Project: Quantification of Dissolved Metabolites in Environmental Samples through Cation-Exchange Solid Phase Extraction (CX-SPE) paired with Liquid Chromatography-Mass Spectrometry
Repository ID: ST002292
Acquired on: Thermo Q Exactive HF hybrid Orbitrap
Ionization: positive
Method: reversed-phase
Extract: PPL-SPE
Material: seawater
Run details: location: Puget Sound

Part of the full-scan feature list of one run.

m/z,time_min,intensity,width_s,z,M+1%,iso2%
233.202,16.61,1.2e5,187,-,-,-
223.989,16.65,2.0e5,637,-,-,-
824.771,16.79,8.8e4,18,-,-,-
203.121,16.81,8.0e4,258,1,21,-
162.907,16.99,9.9e4,108,-,-,-
852.803,17.01,9.0e4,23,1,51,-
460.270,17.01,8.4e4,157,-,-,-
229.069,17.05,2.3e5,209,-,-,-
250.178,17.10,1.3e5,121,-,-,-
260.150,17.17,3.5e5,237,-,-,-
283.135,17.25,7.0e4,116,-,-,-
228.084,17.39,1.7e5,162,-,-,-
214.180,17.48,1.0e5,183,-,-,-
432.239,17.53,1.1e5,218,-,-,-
210.113,17.67,6.4e4,21,-,-,-
437.215,17.75,7.7e4,74,-,-,-
241.174,17.84,7.8e4,185,-,-,-
458.197,17.84,6.5e4,140,-,-,-
94.066,17.86,4.6e5,175,-,-,-
395.241,17.90,8.5e4,76,-,-,-
392.134,17.90,7.7e4,148,-,-,-
122.097,17.91,3.7e5,198,-,-,-
187.127,17.91,2.7e5,294,-,-,-
450.140,17.91,7.5e4,158,1,23,-
200.147,17.91,1.3e5,158,-,-,-
108.081,17.92,2.2e5,173,-,-,-
397.090,17.93,9.3e4,84,-,-,-
365.230,17.93,8.1e4,72,-,-,-
382.057,17.94,1.6e5,201,-,-,-
233.111,17.94,9.0e4,259,1,17,-
146.980,17.94,2.4e5,211,-,-,-
214.123,17.94,7.8e4,164,1,25,-
101.108,17.96,2.5e5,1,-,-,-
247.167,17.96,2.1e5,1,-,-,-
258.147,17.96,1.6e5,2,-,-,-
151.087,17.96,9.5e4,2,-,-,-
137.107,17.97,3.7e5,1,-,-,-
195.124,17.97,2.8e5,2,-,-,-
112.076,17.97,2.4e5,1,-,-,-
224.114,17.97,1.9e5,1,-,-,-
232.156,17.97,1.6e5,1,-,-,-
230.140,17.97,1.3e5,2,-,-,-
244.131,17.97,1.0e5,2,-,-,-
147.079,17.97,9.8e4,1,-,-,-
169.977,17.99,2.9e5,1,-,-,-
